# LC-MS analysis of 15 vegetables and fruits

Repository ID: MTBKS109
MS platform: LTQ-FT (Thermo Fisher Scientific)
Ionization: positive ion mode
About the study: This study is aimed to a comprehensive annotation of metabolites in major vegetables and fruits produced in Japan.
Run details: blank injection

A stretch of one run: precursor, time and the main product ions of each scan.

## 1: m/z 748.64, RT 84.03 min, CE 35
730.39 = 100%
748.72 = 64%
636.01 = 60%
583.18 = 54%
375.97 = 39%
710.00 = 36%
512.40 = 34%
732.23 = 32%
305.20 = 31%
676.88 = 31%
721.88 = 31%
556.37 = 29%
557.32 = 29%
731.34 = 28%
699.49 = 27%
278.13 = 25%
622.45 = 23%
253.25 = 21%
309.32 = 21%
459.76 = 20%
532.43 = 20%
633.75 = 18%
414.40 = 18%
634.57 = 17%
744.96 = 17%
713.24 = 17%
373.51 = 16%
336.07 = 14%

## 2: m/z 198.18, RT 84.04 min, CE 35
82.82 = 100%
96.94 = 86%
120.91 = 57%
80.80 = 46%
92.90 = 45%
68.90 = 42%
113.94 = 41%
94.92 = 39%
106.86 = 38%
110.84 = 35%
128.02 = 27%
99.94 = 24%
124.98 = 18%
180.06 = 18%
78.89 = 17%
66.91 = 16%
85.91 = 16%
135.02 = 14%
70.89 = 14%
162.97 = 14%
71.92 = 12%
108.98 = 10%
142.11 = 8%
156.04 = 8%
123.91 = 8%
137.87 = 7%
110.00 = 6%
139.01 = 6%

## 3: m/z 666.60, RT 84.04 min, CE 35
649.44 = 100%
630.71 = 19%
569.63 = 15%
469.57 = 12%
496.21 = 12%
636.69 = 11%
609.51 = 11%
257.02 = 10%
605.36 = 10%
623.46 = 10%
568.52 = 9%
506.85 = 8%
617.57 = 8%
480.39 = 8%
494.03 = 8%
581.64 = 7%
632.25 = 7%
416.82 = 7%
264.22 = 7%
593.32 = 7%
277.46 = 7%
635.53 = 7%
370.66 = 7%
231.10 = 6%
312.26 = 6%
262.59 = 6%
383.40 = 6%
405.45 = 6%

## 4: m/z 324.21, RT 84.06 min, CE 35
268.08 = 100%
305.98 = 2%
212.14 = 2%

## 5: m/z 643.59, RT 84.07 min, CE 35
643.59 = 100%
335.38 = 70%
381.18 = 66%
620.20 = 64%
607.64 = 63%
336.53 = 56%
625.74 = 55%
603.31 = 34%
600.04 = 32%
596.93 = 32%
257.12 = 31%
251.08 = 31%
606.15 = 30%
297.26 = 29%
298.57 = 29%
609.73 = 28%
366.46 = 27%
299.22 = 27%
513.31 = 26%
572.82 = 25%
550.16 = 25%
625.10 = 25%
585.95 = 24%
368.06 = 24%
599.30 = 23%
529.42 = 21%
415.25 = 20%
568.26 = 19%

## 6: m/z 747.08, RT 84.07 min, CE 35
728.57 = 100%
325.35 = 68%
450.29 = 49%
710.52 = 41%
700.55 = 37%
347.28 = 34%
729.46 = 33%
697.31 = 32%
469.07 = 31%
445.18 = 31%
384.13 = 30%
399.12 = 29%
586.73 = 29%
265.13 = 29%
684.51 = 28%
584.10 = 27%
687.75 = 25%
311.36 = 21%
393.38 = 20%
389.03 = 20%
403.50 = 19%
462.36 = 19%
457.28 = 17%
508.73 = 16%
341.18 = 15%
689.67 = 14%
265.93 = 14%
669.63 = 13%

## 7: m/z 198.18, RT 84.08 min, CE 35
96.84 = 100%
82.93 = 88%
69.00 = 58%
121.01 = 54%
106.84 = 52%
94.91 = 50%
92.85 = 41%
114.01 = 40%
80.92 = 38%
99.91 = 36%
110.91 = 35%
85.92 = 29%
128.00 = 28%
180.11 = 27%
125.00 = 24%
78.84 = 21%
156.12 = 21%
71.94 = 18%
66.83 = 17%
70.79 = 17%
163.02 = 15%
110.04 = 13%
138.74 = 13%
142.04 = 12%
181.05 = 12%
108.89 = 11%
134.83 = 10%
99.18 = 9%

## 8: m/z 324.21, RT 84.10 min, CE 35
268.13 = 100%
212.05 = 3%

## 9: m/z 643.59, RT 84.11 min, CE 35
625.36 = 100%
335.43 = 90%
643.72 = 47%
336.43 = 44%
563.61 = 39%
502.49 = 38%
354.97 = 37%
308.28 = 30%
602.38 = 26%
583.24 = 24%
415.32 = 23%
237.12 = 20%
485.33 = 19%
288.97 = 19%
350.24 = 18%
281.05 = 17%
613.76 = 17%
521.22 = 17%
571.60 = 16%
487.32 = 15%
558.53 = 15%
511.24 = 15%
211.26 = 15%
509.48 = 13%
457.15 = 12%
525.04 = 12%
296.75 = 12%
385.06 = 12%

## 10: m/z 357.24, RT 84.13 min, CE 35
341.14 = 100%
251.05 = 14%
265.23 = 11%
148.97 = 4%
323.19 = 3%
135.05 = 3%
136.99 = 2%
267.25 = 2%

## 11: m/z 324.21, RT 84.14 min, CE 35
268.11 = 100%
211.99 = 4%

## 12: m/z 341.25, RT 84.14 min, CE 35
324.23 = 100%
323.55 = 7%
248.23 = 6%
135.01 = 3%
306.25 = 2%

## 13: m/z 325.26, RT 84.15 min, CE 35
269.14 = 100%
307.12 = 50%
268.20 = 30%
247.27 = 12%
157.01 = 5%
283.08 = 4%
308.32 = 4%
279.16 = 4%
185.16 = 4%
267.06 = 4%
249.17 = 3%
289.20 = 3%
171.08 = 3%
213.03 = 3%
120.92 = 2%
154.96 = 2%
209.10 = 2%
165.11 = 2%

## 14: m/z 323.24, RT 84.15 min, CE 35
268.14 = 100%
305.14 = 37%
247.17 = 10%
183.02 = 9%
265.17 = 8%
245.23 = 8%
135.08 = 7%
287.19 = 7%
227.12 = 7%
281.21 = 6%
169.10 = 6%
106.89 = 6%
240.97 = 5%
105.02 = 5%
212.04 = 5%
108.70 = 5%
149.09 = 5%
239.26 = 4%
225.08 = 4%
181.08 = 4%
153.11 = 4%
197.01 = 4%
124.83 = 4%
155.09 = 4%
174.99 = 4%
199.04 = 3%
263.13 = 3%
193.13 = 3%

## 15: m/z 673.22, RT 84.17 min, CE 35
655.17 = 100%
392.45 = 33%
428.39 = 25%
638.83 = 23%
554.33 = 22%
309.36 = 22%
637.27 = 22%
217.16 = 22%
441.09 = 20%
530.43 = 19%
567.19 = 19%
477.41 = 18%
418.27 = 18%
543.31 = 17%
519.35 = 16%
577.10 = 15%
632.35 = 14%
429.43 = 13%
522.32 = 12%
459.28 = 12%
605.14 = 12%
368.15 = 12%
417.51 = 12%
279.40 = 10%
372.41 = 9%
644.59 = 9%
415.69 = 9%
261.07 = 9%

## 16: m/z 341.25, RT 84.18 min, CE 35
324.17 = 100%
248.24 = 3%
135.08 = 3%
306.37 = 2%

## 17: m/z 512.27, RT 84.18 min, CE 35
494.35 = 100%
495.27 = 87%
476.77 = 42%
366.67 = 32%
296.88 = 29%
493.37 = 26%
327.23 = 24%
456.46 = 24%
466.38 = 22%
452.57 = 20%
243.75 = 19%
463.05 = 15%
496.40 = 14%
237.19 = 14%
424.05 = 13%
183.02 = 13%
415.08 = 13%
371.83 = 12%
402.26 = 11%
352.32 = 11%
246.77 = 11%
221.89 = 10%
465.75 = 10%
445.17 = 9%
198.85 = 9%
406.13 = 9%
480.02 = 8%
439.97 = 8%

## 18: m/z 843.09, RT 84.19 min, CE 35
824.32 = 100%
834.48 = 53%
706.85 = 47%
783.57 = 46%
805.95 = 45%
578.20 = 42%
825.27 = 39%
527.45 = 34%
379.14 = 32%
335.53 = 26%
494.44 = 25%
698.39 = 19%
315.30 = 19%
793.88 = 18%
546.03 = 17%
433.43 = 16%
329.39 = 16%
409.14 = 13%
297.28 = 13%
383.37 = 13%
754.57 = 11%
718.32 = 10%
804.17 = 9%
558.94 = 9%
811.64 = 8%
561.14 = 8%
796.63 = 7%
523.14 = 7%

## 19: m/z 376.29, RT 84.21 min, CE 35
358.29 = 100%
341.13 = 98%
359.20 = 64%
305.34 = 61%
348.30 = 25%
332.95 = 24%
331.21 = 22%
329.95 = 21%
318.12 = 19%
306.11 = 18%
264.96 = 16%
360.55 = 15%
310.89 = 14%
149.14 = 14%
328.41 = 14%
308.24 = 13%
124.95 = 13%
327.12 = 11%
224.15 = 10%
291.42 = 10%
312.41 = 9%
304.14 = 9%
345.16 = 9%
376.30 = 7%
246.18 = 7%
270.71 = 6%
166.89 = 6%
280.29 = 6%

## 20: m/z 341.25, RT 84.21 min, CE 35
324.26 = 100%
248.21 = 4%
306.18 = 3%
120.88 = 2%
134.99 = 2%

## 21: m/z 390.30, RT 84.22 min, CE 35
341.28 = 100%
358.91 = 7%
372.25 = 5%
373.33 = 3%
355.00 = 2%

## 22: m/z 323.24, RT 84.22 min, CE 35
268.17 = 100%
305.16 = 36%
247.05 = 10%
287.25 = 8%
104.94 = 8%
120.94 = 8%
169.03 = 7%
183.00 = 7%
107.02 = 7%
135.01 = 6%
197.05 = 6%
123.03 = 6%
245.08 = 6%
195.12 = 6%
139.03 = 5%
281.15 = 5%
142.86 = 5%
277.15 = 5%
108.91 = 5%
267.10 = 5%
149.08 = 5%
205.15 = 5%
263.18 = 4%
223.10 = 4%
227.33 = 4%
279.21 = 4%
234.97 = 4%
119.12 = 4%

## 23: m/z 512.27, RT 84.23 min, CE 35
493.97 = 100%
495.29 = 38%
383.91 = 30%
339.19 = 22%
431.01 = 20%
494.68 = 19%
285.37 = 19%
467.29 = 18%
498.30 = 17%
284.46 = 14%
497.35 = 14%
471.17 = 13%
296.23 = 12%
317.04 = 12%
480.00 = 12%
415.69 = 10%
177.20 = 10%
371.85 = 9%
453.17 = 9%
512.59 = 9%
461.67 = 8%
325.39 = 8%
463.00 = 8%
283.35 = 8%
265.79 = 7%
455.99 = 7%
361.19 = 7%
237.36 = 6%

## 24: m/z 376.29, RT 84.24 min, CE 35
341.27 = 100%
359.11 = 95%
358.36 = 83%
327.17 = 50%
305.31 = 48%
335.06 = 35%
308.67 = 31%
330.18 = 13%
339.80 = 12%
262.16 = 12%
189.21 = 11%
159.07 = 10%
139.14 = 10%
156.94 = 10%
353.13 = 9%
291.04 = 8%
280.36 = 8%
306.17 = 7%
289.18 = 7%
274.22 = 7%
201.04 = 7%
120.63 = 7%
250.20 = 7%
312.33 = 6%
256.98 = 6%
347.70 = 6%
110.97 = 6%
197.03 = 6%

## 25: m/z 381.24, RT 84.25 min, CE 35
363.21 = 100%
308.44 = 23%
364.24 = 5%
307.03 = 4%
339.99 = 3%

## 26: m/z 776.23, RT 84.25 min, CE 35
740.21 = 100%
281.07 = 85%
371.03 = 61%
444.97 = 35%
757.89 = 33%
428.79 = 32%
354.97 = 30%
729.19 = 29%
740.90 = 28%
502.78 = 25%
517.36 = 24%
715.31 = 24%
759.93 = 23%
235.03 = 19%
712.12 = 19%
341.18 = 16%
397.11 = 15%
593.45 = 15%
465.14 = 14%
733.74 = 13%
419.32 = 13%
358.31 = 13%
324.95 = 12%
366.89 = 12%
249.10 = 12%
308.06 = 12%
739.08 = 12%
487.40 = 11%

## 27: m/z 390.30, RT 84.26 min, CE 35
341.21 = 100%
359.06 = 7%
372.12 = 3%
372.99 = 2%

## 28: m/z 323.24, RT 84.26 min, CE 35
268.16 = 100%
305.09 = 46%
247.06 = 12%
197.07 = 9%
183.02 = 9%
169.06 = 7%
245.22 = 7%
120.94 = 7%
287.24 = 6%
105.01 = 6%
149.02 = 6%
106.99 = 6%
235.15 = 5%
129.00 = 5%
156.81 = 5%
109.09 = 5%
295.24 = 5%
277.18 = 5%
308.29 = 5%
279.02 = 5%
323.08 = 4%
306.19 = 4%
142.96 = 4%
161.02 = 4%
163.14 = 4%
265.20 = 4%
281.45 = 4%
227.23 = 4%

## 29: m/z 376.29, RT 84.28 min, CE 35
341.21 = 100%
359.10 = 90%
305.15 = 68%
358.23 = 66%
308.35 = 48%
327.28 = 41%
330.37 = 29%
339.80 = 21%
205.15 = 21%
151.08 = 20%
231.12 = 19%
165.82 = 17%
256.43 = 15%
209.33 = 14%
342.41 = 12%
124.99 = 11%
332.32 = 11%
313.31 = 10%
126.01 = 8%
281.16 = 8%
120.96 = 8%
367.67 = 8%
246.37 = 8%
271.85 = 8%
240.15 = 7%
122.92 = 7%
177.20 = 7%
264.59 = 7%

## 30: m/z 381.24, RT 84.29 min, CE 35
363.27 = 100%
308.26 = 30%
364.38 = 5%
311.05 = 3%
339.09 = 3%
339.90 = 2%
344.85 = 2%

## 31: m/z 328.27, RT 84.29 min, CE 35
310.17 = 100%
250.22 = 8%
282.27 = 6%
214.12 = 6%
292.24 = 5%
228.19 = 4%
311.22 = 3%
213.15 = 3%
129.97 = 3%
128.96 = 3%
279.19 = 2%
156.04 = 2%
96.91 = 2%

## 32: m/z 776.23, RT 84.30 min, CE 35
281.14 = 100%
740.59 = 86%
757.62 = 70%
445.15 = 54%
355.02 = 51%
429.04 = 48%
415.19 = 41%
702.49 = 40%
503.10 = 38%
370.93 = 38%
248.98 = 33%
471.03 = 32%
688.41 = 30%
729.81 = 30%
309.15 = 28%
758.77 = 26%
739.70 = 25%
341.23 = 24%
721.42 = 24%
502.44 = 21%
267.02 = 20%
444.49 = 20%
562.59 = 17%
475.65 = 16%
643.71 = 14%
525.57 = 14%
265.25 = 13%
508.40 = 13%

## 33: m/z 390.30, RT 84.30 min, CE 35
341.17 = 100%
372.81 = 5%
359.00 = 4%

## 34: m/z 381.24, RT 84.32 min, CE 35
363.22 = 100%
308.39 = 32%
345.31 = 4%
335.18 = 3%
353.08 = 2%
339.48 = 2%
364.20 = 2%

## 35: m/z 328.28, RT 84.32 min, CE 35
310.18 = 100%
250.29 = 8%
282.32 = 6%
228.08 = 5%
214.20 = 5%
249.15 = 4%
292.32 = 3%
311.19 = 3%
143.02 = 3%
141.91 = 3%
129.08 = 3%
279.29 = 3%
154.90 = 2%
111.92 = 2%
212.97 = 2%

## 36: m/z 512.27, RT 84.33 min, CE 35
494.06 = 100%
495.02 = 86%
259.65 = 16%
467.38 = 14%
491.99 = 14%
399.14 = 13%
448.25 = 11%
336.91 = 11%
208.31 = 11%
342.47 = 10%
463.14 = 10%
369.61 = 10%
496.72 = 9%
384.34 = 9%
175.17 = 9%
286.92 = 9%
466.42 = 9%
481.17 = 8%
266.75 = 8%
386.75 = 8%
215.10 = 8%
455.87 = 7%
382.48 = 7%
327.38 = 7%
180.66 = 7%
458.67 = 7%
328.01 = 6%
215.99 = 6%

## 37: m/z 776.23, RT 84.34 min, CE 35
281.17 = 100%
757.84 = 94%
503.10 = 91%
740.14 = 88%
740.79 = 66%
341.06 = 39%
428.82 = 38%
325.19 = 37%
445.06 = 35%
298.59 = 32%
758.53 = 31%
730.66 = 30%
695.62 = 28%
759.52 = 28%
739.40 = 26%
715.64 = 21%
617.35 = 19%
442.68 = 18%
711.65 = 16%
683.08 = 15%
544.58 = 14%
502.36 = 14%
690.42 = 14%
417.80 = 13%
741.58 = 13%
352.94 = 13%
439.49 = 13%
351.08 = 13%

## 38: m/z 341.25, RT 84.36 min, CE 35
325.21 = 100%
307.27 = 7%
247.29 = 3%

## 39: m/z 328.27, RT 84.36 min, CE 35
310.18 = 100%
282.22 = 12%
292.13 = 6%
250.15 = 6%
228.17 = 5%
214.17 = 4%
129.94 = 3%
279.13 = 3%
143.99 = 3%
328.11 = 3%
200.12 = 3%
311.14 = 3%
128.99 = 3%

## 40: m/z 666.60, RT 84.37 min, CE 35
649.12 = 100%
648.51 = 80%
510.95 = 54%
657.16 = 49%
609.79 = 43%
635.52 = 38%
539.19 = 36%
589.39 = 35%
321.23 = 31%
620.04 = 30%
329.25 = 26%
385.12 = 25%
494.14 = 24%
562.40 = 21%
534.16 = 20%
271.38 = 20%
630.42 = 20%
643.62 = 19%
283.11 = 18%
521.96 = 18%
344.95 = 17%
447.26 = 16%
496.22 = 15%
622.24 = 15%
551.20 = 14%
452.28 = 14%
468.07 = 14%
381.18 = 13%

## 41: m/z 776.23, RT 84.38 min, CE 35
741.07 = 100%
758.50 = 59%
759.40 = 44%
719.28 = 27%
281.02 = 26%
703.08 = 25%
735.94 = 25%
354.91 = 23%
311.04 = 20%
429.15 = 19%
701.09 = 18%
744.80 = 17%
503.48 = 16%
730.07 = 16%
727.23 = 15%
741.95 = 14%
571.97 = 14%
603.42 = 12%
430.29 = 11%
516.94 = 11%
639.03 = 11%
263.08 = 10%
325.27 = 9%
654.95 = 9%
723.57 = 9%
265.17 = 8%
445.94 = 7%
474.16 = 7%

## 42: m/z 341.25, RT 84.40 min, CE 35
325.22 = 100%
307.23 = 8%
247.22 = 2%

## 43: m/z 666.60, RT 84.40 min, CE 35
648.50 = 100%
622.60 = 37%
568.97 = 37%
495.22 = 36%
643.43 = 30%
400.82 = 28%
462.53 = 27%
309.14 = 26%
573.30 = 24%
389.28 = 23%
592.18 = 23%
636.12 = 21%
321.10 = 20%
621.26 = 19%
612.13 = 19%
409.71 = 19%
630.54 = 18%
559.94 = 18%
391.42 = 17%
382.28 = 17%
432.43 = 17%
316.75 = 15%
203.02 = 15%
279.38 = 14%
410.99 = 13%
647.70 = 12%
496.48 = 11%
422.45 = 10%

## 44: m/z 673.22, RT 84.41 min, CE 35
654.58 = 100%
655.27 = 90%
626.85 = 39%
412.94 = 34%
656.13 = 28%
459.58 = 27%
636.73 = 26%
562.82 = 25%
623.33 = 23%
644.63 = 23%
323.09 = 22%
390.76 = 21%
602.12 = 19%
353.10 = 18%
545.43 = 16%
617.20 = 16%
637.47 = 16%
594.21 = 15%
573.18 = 15%
599.73 = 15%
416.31 = 14%
614.45 = 14%
643.29 = 14%
426.17 = 13%
309.25 = 11%
442.16 = 11%
612.47 = 10%
362.46 = 10%

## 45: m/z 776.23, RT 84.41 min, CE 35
741.35 = 100%
759.19 = 81%
282.15 = 50%
371.31 = 45%
745.21 = 44%
715.48 = 38%
618.50 = 37%
281.13 = 32%
429.99 = 32%
502.85 = 28%
623.53 = 28%
444.70 = 27%
533.44 = 27%
480.31 = 25%
775.93 = 25%
654.83 = 23%
355.15 = 22%
696.08 = 21%
742.10 = 20%
371.99 = 19%
727.66 = 18%
725.06 = 18%
503.83 = 18%
324.89 = 18%
589.97 = 18%
435.11 = 17%
458.96 = 16%
273.15 = 16%

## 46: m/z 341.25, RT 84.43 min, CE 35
325.17 = 100%
307.25 = 9%
247.20 = 3%
301.11 = 2%

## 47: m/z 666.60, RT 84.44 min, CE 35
649.44 = 100%
648.53 = 99%
322.16 = 83%
621.17 = 69%
617.61 = 67%
446.29 = 59%
430.13 = 54%
233.20 = 47%
666.76 = 46%
537.39 = 43%
639.05 = 41%
309.26 = 41%
543.34 = 38%
613.25 = 32%
420.83 = 31%
635.14 = 30%
211.12 = 30%
620.00 = 28%
314.31 = 28%
372.29 = 28%
280.30 = 28%
612.38 = 28%
585.44 = 26%
353.14 = 26%
604.95 = 26%
213.34 = 23%
269.23 = 23%
630.28 = 22%

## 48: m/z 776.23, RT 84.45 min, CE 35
741.57 = 100%
370.83 = 82%
758.74 = 72%
759.70 = 63%
245.36 = 63%
281.01 = 61%
428.98 = 60%
282.07 = 58%
372.02 = 47%
269.31 = 46%
299.45 = 41%
589.30 = 39%
727.68 = 37%
725.80 = 36%
355.98 = 33%
285.01 = 32%
429.80 = 31%
503.01 = 28%
708.72 = 28%
341.87 = 27%
735.20 = 26%
637.35 = 26%
296.94 = 24%
691.62 = 23%
739.92 = 23%
322.23 = 21%
382.34 = 21%
699.45 = 21%

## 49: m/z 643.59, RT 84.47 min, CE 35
625.20 = 100%
335.61 = 49%
336.67 = 36%
491.85 = 36%
596.80 = 23%
355.83 = 23%
597.98 = 22%
609.38 = 18%
585.13 = 18%
411.27 = 17%
626.01 = 17%
416.90 = 14%
369.27 = 14%
584.30 = 12%
195.61 = 11%
605.11 = 11%
555.16 = 11%
455.29 = 11%
464.64 = 11%
446.07 = 10%
558.42 = 10%
264.99 = 10%
435.23 = 10%
607.29 = 9%
643.95 = 9%
371.09 = 9%
318.61 = 8%
308.56 = 8%

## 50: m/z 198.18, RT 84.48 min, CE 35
96.97 = 100%
82.93 = 97%
94.93 = 62%
106.94 = 61%
121.00 = 51%
80.91 = 51%
99.87 = 50%
113.99 = 48%
92.90 = 41%
68.83 = 39%
110.88 = 37%
128.01 = 33%
85.94 = 26%
125.03 = 24%
78.85 = 20%
163.11 = 19%
66.90 = 19%
71.92 = 19%
180.05 = 17%
70.93 = 14%
156.13 = 13%
181.03 = 13%
139.01 = 11%
135.07 = 10%
84.94 = 10%
123.97 = 9%
141.92 = 8%
82.30 = 8%

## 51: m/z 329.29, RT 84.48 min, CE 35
311.23 = 100%
283.24 = 13%
252.93 = 12%
251.07 = 10%
293.14 = 8%
297.20 = 6%
143.09 = 5%
329.11 = 5%
186.90 = 5%
229.10 = 5%
122.95 = 4%
301.28 = 4%
215.18 = 4%
287.90 = 4%
182.97 = 4%
309.31 = 4%
254.92 = 3%
250.35 = 3%
249.37 = 3%
233.02 = 3%
171.07 = 3%
294.13 = 3%
295.20 = 3%
319.60 = 3%
160.90 = 3%
259.16 = 3%
273.11 = 2%
268.91 = 2%
